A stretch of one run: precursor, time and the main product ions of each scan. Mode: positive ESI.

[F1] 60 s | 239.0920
mz,Rel. Int.
84.0612,9
91.0349,10
110.0532,6
119.0327,18
123.0277,37
136.0593,100
137.0615,9
147.0290,13
165.0408,34
182.0688,9

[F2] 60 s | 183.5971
mz,Rel. Int.
83.0401,12
86.0767,17
91.0343,5
93.0247,10
110.0533,100
111.0555,5
116.0537,5
119.0322,7
136.0601,6
156.0620,6

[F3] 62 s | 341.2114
mz,Rel. Int.
84.0258,28
84.0609,54
86.0779,24
110.0537,88
129.0847,51
130.0707,20
136.0560,23
147.0974,27
244.1537,100
341.2085,26

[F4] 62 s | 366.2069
mz,Rel. Int.
86.0763,26
110.0535,100
164.0928,24
166.0463,64
178.1214,27
230.1276,45
234.1141,23
235.1088,23
251.1396,28
281.1398,42

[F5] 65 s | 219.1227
mz,Rel. Int.
84.0620,15
86.0769,100
87.0803,6
103.0358,7
110.0535,23
120.0647,11
128.0882,8
132.0853,32
173.1151,10
175.1033,7

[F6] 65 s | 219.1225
mz,Rel. Int.
84.0255,4
84.0615,13
86.0764,100
87.0819,4
110.0526,16
112.0578,5
120.0640,7
126.0738,4
132.0868,20
173.1162,21

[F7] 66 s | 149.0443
mz,Rel. Int.
77.0178,30
78.0218,5
79.0342,27
91.0345,22
93.0509,11
95.0306,8
103.0359,100
104.0388,4
105.0282,10
107.0316,6

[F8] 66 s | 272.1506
mz,Rel. Int.
84.0243,17
84.0612,32
86.0768,12
112.0699,9
120.0621,11
127.0697,100
128.0733,10
129.0865,18
155.0677,20
215.1270,35

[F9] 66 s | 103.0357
mz,Rel. Int.
75.0029,3
76.0126,3
77.0180,100
78.0223,5
81.0127,3
95.0293,22
103.0359,24

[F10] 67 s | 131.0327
mz,Rel. Int.
77.0179,41
84.0603,3
86.0768,4
95.0296,6
102.0278,4
103.0362,100
104.0395,12
105.0255,6
106.0323,2
119.0324,2

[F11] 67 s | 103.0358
mz,Rel. Int.
76.0099,9
77.0181,100
78.0211,5
81.0136,3
95.0303,16
103.0359,31

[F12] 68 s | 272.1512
mz,Rel. Int.
84.0604,24
86.0777,11
110.0516,9
127.0702,100
129.0885,15
155.0658,28
169.1170,6
209.1148,6
215.1272,46
216.1301,10

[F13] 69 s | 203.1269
mz,Rel. Int.
84.0620,23
86.0764,100
87.0793,7
110.0530,13
110.9618,4
114.0486,4
120.0633,12
130.0825,4
132.0889,12
157.1199,4

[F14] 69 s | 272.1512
mz,Rel. Int.
84.0249,13
84.0613,42
86.0765,10
110.0537,21
112.0693,9
127.0702,100
128.0538,11
129.0850,19
155.0655,21
215.1267,43

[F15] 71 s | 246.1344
mz,Rel. Int.
84.0608,12
86.0770,58
87.0349,14
110.0058,50
113.0894,51
141.0866,100
142.0915,13
166.0716,67
187.0940,15
212.0800,13

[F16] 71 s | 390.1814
mz,Rel. Int.
84.0242,52
84.0622,18
86.0766,100
102.0365,27
129.0846,15
130.0342,23
148.0452,23
215.1276,69
241.0718,39
259.0844,49

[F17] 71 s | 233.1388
mz,Rel. Int.
84.0605,33
85.0651,8
86.0767,100
87.0765,8
98.0774,5
108.0636,7
110.0535,20
120.0630,10
132.0862,27
142.1118,14

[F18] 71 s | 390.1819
mz,Rel. Int.
84.0244,38
86.0766,100
102.0380,20
110.0509,13
120.0651,16
130.0354,21
148.0449,15
215.1282,42
241.0715,39
259.0840,40

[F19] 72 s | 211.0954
mz,Rel. Int.
84.0283,9
86.0406,45
86.0747,8
98.0409,33
108.0386,9
114.0382,48
120.0629,22
122.0528,9
130.0694,13
211.0970,100

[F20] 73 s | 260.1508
mz,Rel. Int.
84.0246,21
84.0610,13
86.0766,100
112.0674,4
120.0620,4
129.0855,6
132.0851,5
143.1021,43
144.1055,4
197.1172,5

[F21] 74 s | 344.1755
mz,Rel. Int.
84.0246,30
84.0607,24
86.0771,24
102.0369,56
110.0540,36
116.0530,100
129.0880,24
201.1111,60
209.0798,15
227.0903,38

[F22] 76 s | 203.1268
mz,Rel. Int.
84.0615,11
86.0768,100
87.0817,4
112.0910,2
132.0858,18
152.0710,2

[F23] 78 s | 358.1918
mz,Rel. Int.
84.0607,54
86.0400,39
86.0766,100
129.0855,26
132.0849,44
143.1011,73
169.0822,22
183.1367,100
189.0745,67
189.1068,28

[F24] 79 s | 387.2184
mz,Rel. Int.
84.0257,8
86.0775,25
101.0536,17
128.0923,6
129.0858,14
173.1145,44
187.0941,100
188.1004,6
197.1162,10
215.1286,14

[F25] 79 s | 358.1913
mz,Rel. Int.
84.0608,21
86.0408,22
86.0772,100
129.0861,36
130.0351,20
143.1030,38
181.0837,34
183.1368,79
189.0732,98
261.1340,23

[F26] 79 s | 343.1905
mz,Rel. Int.
84.0233,16
86.0769,27
102.0360,37
116.0532,100
127.0688,28
155.0668,18
187.0938,57
201.1104,45
227.0900,40
244.1213,29

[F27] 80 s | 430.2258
mz,Rel. Int.
86.0410,23
86.0762,34
129.0852,26
130.0332,20
143.0658,42
147.0609,36
152.0663,25
171.0620,100
260.1503,20
284.1500,20

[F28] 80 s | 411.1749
mz,Rel. Int.
84.0610,100
86.0763,66
129.0862,92
130.0709,38
136.0594,55
150.0760,53
180.0881,40
198.1013,45
216.1088,95
327.1339,77

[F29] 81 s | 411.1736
mz,Rel. Int.
84.0237,50
84.0611,86
86.0771,61
129.0854,100
147.0975,42
155.0668,56
180.0903,39
216.1114,62
327.1350,79
365.1752,52

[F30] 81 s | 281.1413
mz,Rel. Int.
84.0605,33
85.0191,20
107.0328,19
110.0538,23
119.0313,18
123.0294,19
136.0597,100
146.0439,34
163.0726,20
165.0408,22

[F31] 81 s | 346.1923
mz,Rel. Int.
86.0769,100
102.0362,16
110.0534,22
116.0530,55
129.0854,20
143.1027,16
181.0832,14
185.1508,27
201.1117,29
227.0906,22

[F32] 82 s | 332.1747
mz,Rel. Int.
84.0244,18
84.0608,16
86.0770,100
90.0359,23
102.0377,10
110.0535,12
122.0431,14
155.0665,13
201.0756,48
215.1290,22

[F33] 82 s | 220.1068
mz,Rel. Int.
86.0767,27
91.0360,13
98.0052,16
103.0357,32
110.0530,31
120.0636,100
124.0603,24
132.0273,12
156.0605,17
175.0731,15

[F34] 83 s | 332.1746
mz,Rel. Int.
84.0242,23
84.0617,12
86.0769,100
90.0354,16
102.0366,14
110.0523,8
122.0421,8
155.0678,10
201.0748,31
215.1283,13

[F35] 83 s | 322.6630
mz,Rel. Int.
84.0607,26
86.0402,70
86.0764,96
112.0703,28
143.0657,25
143.1032,100
171.0638,31
173.1171,44
175.1059,44
304.1560,26

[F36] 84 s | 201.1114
mz,Rel. Int.
84.0605,19
86.0758,100
87.0785,14
113.0188,21
116.0535,16
120.0612,15
128.9332,25
132.0875,23
173.1149,32
175.1069,19

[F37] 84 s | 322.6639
mz,Rel. Int.
86.0400,54
86.0767,52
116.0546,13
129.0852,23
143.0651,24
143.1026,100
158.0767,12
171.0613,24
173.1151,15
175.1048,57

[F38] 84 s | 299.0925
mz,Rel. Int.
84.0261,42
84.0613,87
86.0765,100
110.0524,45
120.0641,56
132.0851,24
155.1028,42
172.0867,42
173.1136,81
201.1113,54

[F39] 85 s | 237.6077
mz,Rel. Int.
84.0607,13
86.0411,9
86.0769,7
110.0556,8
120.0637,100
129.0846,31
132.0630,10
136.0574,8
170.0478,9
186.1151,7

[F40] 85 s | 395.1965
mz,Rel. Int.
84.0238,56
84.0610,54
86.0772,30
120.0630,70
129.0849,47
132.0855,51
147.0450,43
149.0572,33
184.0462,36
311.1508,100

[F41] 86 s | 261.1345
mz,Rel. Int.
84.0242,100
84.0608,16
86.0772,69
102.0362,13
110.0530,45
129.0848,12
132.0855,42
197.1159,22
227.1015,10
244.1524,7

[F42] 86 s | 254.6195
mz,Rel. Int.
84.0239,52
84.0612,75
86.0769,36
110.0531,100
115.0701,14
120.0652,28
129.0866,29
195.1005,39
209.0862,14
227.1003,24

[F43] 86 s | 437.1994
mz,Rel. Int.
86.0770,6
110.0554,7
136.0601,83
137.0627,7
203.0908,100
204.0923,7
207.1010,17
229.1212,7
280.1072,14
357.1423,6

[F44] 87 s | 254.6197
mz,Rel. Int.
84.0239,44
84.0598,10
86.0774,22
110.0546,100
111.0543,7
129.0856,16
136.0604,9
156.0652,8
209.0904,8
227.1024,31

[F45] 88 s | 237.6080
mz,Rel. Int.
84.0243,43
84.0602,80
86.0767,35
96.0266,27
107.0313,33
110.0580,31
120.0641,100
121.0662,30
129.0840,64
195.1001,25

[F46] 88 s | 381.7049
mz,Rel. Int.
84.0241,19
110.0528,15
129.0857,48
136.0598,100
137.0618,18
147.0297,17
181.0837,16
215.1276,25
239.1407,17
240.1234,24

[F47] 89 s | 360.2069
mz,Rel. Int.
84.0611,17
86.0408,14
86.0768,100
87.0798,12
110.0519,13
129.0852,22
148.0455,18
175.1051,10
185.1519,36
247.1188,13

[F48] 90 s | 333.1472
mz,Rel. Int.
84.0608,31
86.0765,95
110.0532,23
129.0867,74
130.0334,23
132.0640,34
132.0848,42
159.0769,100
201.0733,26
215.1237,22

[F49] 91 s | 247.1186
mz,Rel. Int.
84.0246,11
84.0612,16
86.0763,100
88.0184,11
104.0348,16
116.0545,17
132.0864,67
143.1019,15
155.1034,23
201.1109,42

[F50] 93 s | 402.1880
mz,Rel. Int.
84.0613,100
86.0754,83
102.0371,62
129.0845,96
167.0662,73
173.0793,81
185.0774,57
187.0972,58
269.1369,65
320.1893,81

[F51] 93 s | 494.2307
mz,Rel. Int.
86.0768,26
110.0502,23
136.0602,42
164.0931,28
196.1199,28
215.1276,24
230.1275,100
239.1294,29
293.1390,51
410.1824,35

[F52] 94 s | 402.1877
mz,Rel. Int.
84.0242,59
84.0608,62
86.0761,56
129.0855,100
130.0344,82
148.0458,55
215.1269,86
221.1178,77
258.1344,47
373.1670,44

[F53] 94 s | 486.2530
mz,Rel. Int.
84.0239,22
86.0412,21
86.0761,43
115.0728,21
130.0329,21
131.1035,25
187.0943,42
203.0908,20
245.1037,100
274.1255,18

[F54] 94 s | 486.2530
mz,Rel. Int.
84.0246,38
86.0777,43
102.0373,29
131.1009,34
171.0612,21
186.1081,23
187.0969,55
225.1092,25
245.1032,100
246.1080,17

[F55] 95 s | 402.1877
mz,Rel. Int.
84.0246,43
84.0612,100
86.0763,61
129.0859,72
130.0338,52
148.0444,69
173.0767,51
185.0777,66
235.0823,58
373.1689,63

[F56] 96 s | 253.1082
mz,Rel. Int.
84.0242,7
84.0617,15
86.0764,9
103.0350,7
110.0549,25
120.0643,100
121.0681,7
166.0721,16
195.1014,6
207.0996,8

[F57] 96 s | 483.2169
mz,Rel. Int.
86.0772,30
129.0876,8
130.0339,8
131.1019,22
148.0450,15
244.1161,10
245.1039,100
246.1046,9
253.1362,12
332.1391,14

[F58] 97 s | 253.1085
mz,Rel. Int.
84.0251,9
86.0776,8
103.0358,6
110.0526,19
120.0638,100
121.0684,8
149.0454,5
162.0779,5
166.0715,25
207.1035,5

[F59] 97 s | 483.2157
mz,Rel. Int.
86.0768,19
102.0349,10
129.0858,18
131.0994,15
148.0443,13
155.0667,9
197.1142,8
242.1372,11
245.1024,100
354.1275,8

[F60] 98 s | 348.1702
mz,Rel. Int.
84.0236,27
86.0768,59
110.0534,100
147.0612,22
207.0765,21
227.0927,20
252.0997,61
291.1122,33
303.1105,21
339.1357,43

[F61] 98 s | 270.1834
mz,Rel. Int.
84.0617,13
86.0770,13
98.0418,16
110.0524,9
138.1108,11
166.1086,19
183.1364,62
211.1324,100
212.1344,19
270.1843,24

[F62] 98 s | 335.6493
mz,Rel. Int.
84.0613,78
86.0769,88
110.0527,100
127.0720,58
129.0848,82
175.0592,39
175.1050,33
201.1152,34
227.1027,74
247.1194,31

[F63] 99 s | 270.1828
mz,Rel. Int.
86.0764,9
98.0405,33
129.0840,12
141.0855,9
166.1108,20
183.1356,77
184.1373,9
211.1315,100
212.1354,20
270.1820,23

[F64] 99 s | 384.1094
mz,Rel. Int.
84.0237,18
84.0606,22
119.0314,29
129.0862,37
136.0586,100
192.0399,18
215.1260,27
240.1258,19
252.0630,94
286.1379,16

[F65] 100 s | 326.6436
mz,Rel. Int.
84.0607,100
86.0392,24
86.0765,39
100.0186,26
110.0527,69
129.0845,55
136.0594,23
175.1108,24
183.0989,26
199.0961,27

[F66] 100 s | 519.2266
mz,Rel. Int.
84.0238,62
86.0765,62
102.0365,65
130.0339,30
148.0439,35
197.1155,46
215.1263,100
241.0697,64
243.1217,50
259.0851,67

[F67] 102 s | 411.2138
mz,Rel. Int.
86.0760,34
120.0630,29
127.0701,38
129.0864,26
147.0614,56
155.0667,73
187.0954,100
219.1292,21
244.1158,28
368.2000,23

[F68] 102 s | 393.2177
mz,Rel. Int.
86.0775,27
164.0920,29
196.0839,21
196.1210,32
212.1159,23
230.1271,100
309.1718,75
339.1841,20
355.1815,28
357.1955,34

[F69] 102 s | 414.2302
mz,Rel. Int.
86.0761,18
112.0696,16
127.0697,45
129.0862,26
130.0327,26
143.1020,23
147.0604,46
155.0665,100
187.0950,22
260.1533,24

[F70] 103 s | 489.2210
mz,Rel. Int.
86.0763,32
129.0863,52
131.1005,26
140.0548,29
155.0649,24
185.0801,34
203.0896,100
245.1023,100
317.1389,29
373.1770,33

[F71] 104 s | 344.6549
mz,Rel. Int.
84.0248,17
84.0603,8
86.0760,30
97.0099,10
110.0528,100
129.0856,8
199.0936,18
227.1017,41
229.1091,9
265.0697,15

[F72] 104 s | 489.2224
mz,Rel. Int.
84.0245,60
84.0606,38
129.0497,34
129.0841,53
203.0878,100
231.0879,66
245.0654,48
245.1009,79
262.1272,37
373.1615,48

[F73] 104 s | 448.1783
mz,Rel. Int.
84.0612,24
86.0762,24
130.0463,47
159.0778,100
170.0459,56
173.1254,20
227.1236,26
285.0742,28
288.1971,24
330.2027,58

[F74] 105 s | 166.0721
mz,Rel. Int.
77.0200,7
79.0337,7
80.0308,4
84.9403,24
91.0361,9
93.0490,4
103.0351,53
104.0390,8
120.0638,100
121.0651,10

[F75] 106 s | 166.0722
mz,Rel. Int.
80.9292,4
84.9397,30
91.0337,8
93.0533,18
94.0511,5
102.9529,3
103.0370,64
104.0384,4
120.0643,100
121.0650,6

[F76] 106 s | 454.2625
mz,Rel. Int.
84.0604,18
110.0539,9
129.0846,40
187.0940,22
215.1268,100
216.1307,12
240.1268,14
254.1406,14
331.2094,9
337.1805,12

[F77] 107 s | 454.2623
mz,Rel. Int.
84.0611,16
110.0521,14
127.0702,21
129.0859,53
215.1270,100
216.1317,10
223.0957,14
240.1224,18
338.1838,10
454.2561,14

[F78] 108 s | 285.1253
mz,Rel. Int.
82.0318,8
84.0610,10
86.0768,11
95.0413,6
110.0527,100
116.0515,9
120.0636,23
212.1046,22
268.0978,7
285.1244,10

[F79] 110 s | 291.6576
mz,Rel. Int.
84.0242,52
84.0610,47
129.0477,18
129.0854,100
143.1033,37
215.1274,47
219.1225,18
222.1109,17
225.1115,18
240.1255,59

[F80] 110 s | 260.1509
mz,Rel. Int.
84.0249,11
84.0599,22
86.0762,87
101.0530,17
110.0529,18
129.0476,15
129.0851,26
132.0850,100
143.1035,44
189.1131,35

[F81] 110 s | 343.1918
mz,Rel. Int.
84.0604,51
86.0764,57
110.0535,82
127.0707,100
129.0852,72
141.0835,16
143.1044,23
155.0661,85
173.0767,48
244.1525,27

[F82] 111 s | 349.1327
mz,Rel. Int.
84.0598,73
86.0756,49
88.0214,33
110.0526,100
126.0385,74
132.0647,33
132.0854,67
146.0454,48
188.0573,85
189.0716,63

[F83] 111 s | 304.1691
mz,Rel. Int.
86.0770,20
91.0347,9
98.0416,18
120.0629,15
175.0735,15
200.0958,8
217.1227,43
245.1185,100
246.1204,10
304.1674,27

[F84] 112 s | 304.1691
mz,Rel. Int.
86.0771,19
91.0345,11
98.0420,24
120.0635,22
200.0943,18
217.1219,55
218.1230,7
245.1180,100
246.1221,16
304.1689,22

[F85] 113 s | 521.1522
mz,Rel. Int.
84.0241,27
86.0768,57
146.0102,100
148.0445,39
197.1166,29
215.1278,60
217.0528,34
241.0697,39
245.0448,23
259.0813,45

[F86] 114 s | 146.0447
mz,Rel. Int.
91.0353,100
115.0362,19
116.0426,6
117.0402,67
118.0477,84
119.0536,9
127.0371,8
142.0486,6
143.0571,21
144.0648,45

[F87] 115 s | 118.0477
mz,Rel. Int.
77.0184,2
89.0196,31
90.0272,14
91.0353,100
92.0368,17
95.0315,2
102.0266,2
103.0385,11
115.0368,14
118.0471,33

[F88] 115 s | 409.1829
mz,Rel. Int.
118.0488,4
129.0863,3
132.0650,3
144.0668,5
146.0448,25
159.0770,9
188.0577,100
189.0609,11
205.0845,14
206.0885,3

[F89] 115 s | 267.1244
mz,Rel. Int.
103.0353,14
110.0553,15
120.0632,100
121.0672,20
129.0855,17
130.0499,12
131.0331,13
166.0715,21
188.0585,13
211.1319,22

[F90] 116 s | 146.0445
mz,Rel. Int.
90.0259,5
91.0349,100
92.0386,10
103.0364,6
115.0367,12
117.0400,49
118.0481,78
119.0509,8
143.0570,30
144.0637,38

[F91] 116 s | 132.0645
mz,Rel. Int.
89.0189,22
95.0310,20
103.0363,24
105.0512,22
106.0482,16
115.0367,64
117.0405,100
118.0424,16
130.0483,93
132.0638,48

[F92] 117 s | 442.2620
mz,Rel. Int.
84.0604,10
86.0777,28
110.0520,6
129.0854,8
133.0436,18
185.1517,23
213.0754,32
230.1030,100
231.1057,17
245.1063,10

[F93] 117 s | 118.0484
mz,Rel. Int.
75.0016,3
77.0173,6
89.0185,35
90.0282,11
91.0353,100
92.0390,14
95.0297,2
116.0436,8
118.0471,35

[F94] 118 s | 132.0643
mz,Rel. Int.
77.0185,17
80.0301,10
84.9388,8
93.0389,16
105.0244,9
105.0518,10
115.0360,23
117.0403,100
130.0483,42
132.0661,21

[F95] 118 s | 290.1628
mz,Rel. Int.
84.0241,47
84.0611,82
86.0777,84
110.0521,30
129.0859,74
132.0858,89
143.1021,100
188.0589,25
189.1097,47
215.1280,21

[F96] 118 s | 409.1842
mz,Rel. Int.
84.0258,4
84.0619,3
129.0878,5
132.0652,4
144.0635,7
146.0448,31
170.0464,4
188.0577,100
189.0607,15
205.0853,12

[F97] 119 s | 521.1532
mz,Rel. Int.
84.0243,30
100.0039,15
146.0109,100
188.0583,14
201.0757,13
217.0522,46
241.0694,17
244.1188,12
245.0497,50
259.0801,31

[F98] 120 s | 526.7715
mz,Rel. Int.
110.0533,35
129.0862,28
203.0907,100
223.1434,30
226.1051,16
244.1583,29
317.1423,21
341.2129,48
412.2207,16
526.7698,24

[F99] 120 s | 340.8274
mz,Rel. Int.
110.0537,40
115.0676,39
120.0630,72
127.0694,75
129.0853,37
155.0676,100
175.1069,33
188.0600,37
244.1559,44
260.1273,40

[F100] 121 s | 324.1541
mz,Rel. Int.
86.0798,18
115.0672,19
120.0634,66
129.0856,30
159.0788,29
167.0779,21
177.0872,36
183.1328,21
269.1551,28
272.1268,100

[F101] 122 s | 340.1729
mz,Rel. Int.
84.0251,60
86.0400,36
110.0534,100
120.0638,87
129.0863,36
147.0609,38
175.1054,34
249.0888,33
266.1156,36
323.1385,60

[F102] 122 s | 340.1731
mz,Rel. Int.
86.0405,45
110.0537,100
120.0628,55
130.0345,39
147.0601,38
155.0775,47
175.1048,26
266.1154,78
305.1288,36
323.1432,46

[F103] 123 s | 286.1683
mz,Rel. Int.
84.0240,26
84.0594,33
86.0767,44
102.0368,20
110.0515,46
116.0537,27
127.0694,100
129.0841,35
155.0651,41
229.1413,22

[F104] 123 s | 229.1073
mz,Rel. Int.
84.0242,36
84.0608,8
85.0216,4
86.0764,68
105.9178,4
114.9537,4
116.0527,100
117.0548,4
138.0764,4
141.0843,6

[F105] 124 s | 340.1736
mz,Rel. Int.
86.0768,33
110.0538,100
120.0636,38
147.0611,25
155.0785,36
244.1184,38
249.0884,23
266.1153,74
305.1281,33
323.1385,49

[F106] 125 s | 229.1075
mz,Rel. Int.
84.0241,45
86.0773,40
87.0803,6
113.0895,3
116.0537,100
117.0560,4
118.0692,8
138.0761,10
141.0891,3
183.1000,15

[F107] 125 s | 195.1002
mz,Rel. Int.
98.0406,100
98.1329,4
99.0452,5
107.0303,24
124.0960,7
135.0249,13
136.0342,10
145.0449,5
148.0944,4
195.1010,83

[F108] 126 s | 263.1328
mz,Rel. Int.
84.0614,11
86.0766,100
110.0541,12
112.0702,11
120.0630,18
129.0859,16
147.0981,11
167.0696,17
188.0588,11
195.0632,19

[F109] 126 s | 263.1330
mz,Rel. Int.
84.0234,11
84.0613,15
86.0775,100
104.0352,8
110.0538,7
120.0638,9
133.0134,9
147.0965,13
167.0672,27
195.0652,8

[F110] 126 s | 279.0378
mz,Rel. Int.
84.0600,10
91.0344,17
100.0037,32
112.0041,27
120.0639,100
130.0173,18
146.0110,15
158.0121,76
166.0710,29
175.0737,11

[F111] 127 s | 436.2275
mz,Rel. Int.
86.0780,46
110.0525,51
120.0616,23
156.0619,21
173.0411,25
187.0961,25
187.1289,28
188.0557,100
244.1178,19
256.0879,17

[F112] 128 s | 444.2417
mz,Rel. Int.
86.0766,17
128.0924,5
130.0340,19
147.0610,59
173.1149,25
213.0756,6
227.0912,16
230.1033,17
244.1194,100
245.1210,12

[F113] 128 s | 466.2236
mz,Rel. Int.
86.0769,18
110.0579,24
120.0626,22
129.0848,27
150.0765,22
241.1045,32
279.1244,44
338.1608,47
421.2021,33
466.2190,100

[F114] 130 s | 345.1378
mz,Rel. Int.
84.0611,15
86.0768,34
110.0531,36
116.0533,13
129.0868,45
136.0592,100
155.0653,21
157.0822,35
205.0877,12
284.1315,47

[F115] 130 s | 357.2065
mz,Rel. Int.
84.0236,28
84.0611,77
86.0771,100
102.0386,26
110.0534,85
127.0703,40
143.1039,37
148.0441,35
155.0665,89
186.0776,31

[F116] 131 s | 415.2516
mz,Rel. Int.
84.0612,40
86.0768,100
110.0542,33
129.0868,45
155.0662,26
169.1179,27
201.1113,33
203.0893,58
243.0995,26
325.1600,29

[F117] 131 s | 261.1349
mz,Rel. Int.
84.0251,29
84.0609,32
85.0290,11
86.0770,100
110.0558,8
120.0638,12
129.0872,17
130.0716,14
167.0675,12
198.0968,8

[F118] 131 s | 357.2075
mz,Rel. Int.
84.0258,19
84.0615,29
86.0413,31
86.0763,91
110.0526,56
127.0710,53
129.0858,25
143.1018,18
155.0669,100
171.0950,20

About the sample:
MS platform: maXis
Run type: medium control
Medium: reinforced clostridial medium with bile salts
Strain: Propionibacterium acnes HL002PA1
Method: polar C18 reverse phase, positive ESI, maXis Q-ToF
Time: 72 h anaerobic incubation
Extract: methanol
Title: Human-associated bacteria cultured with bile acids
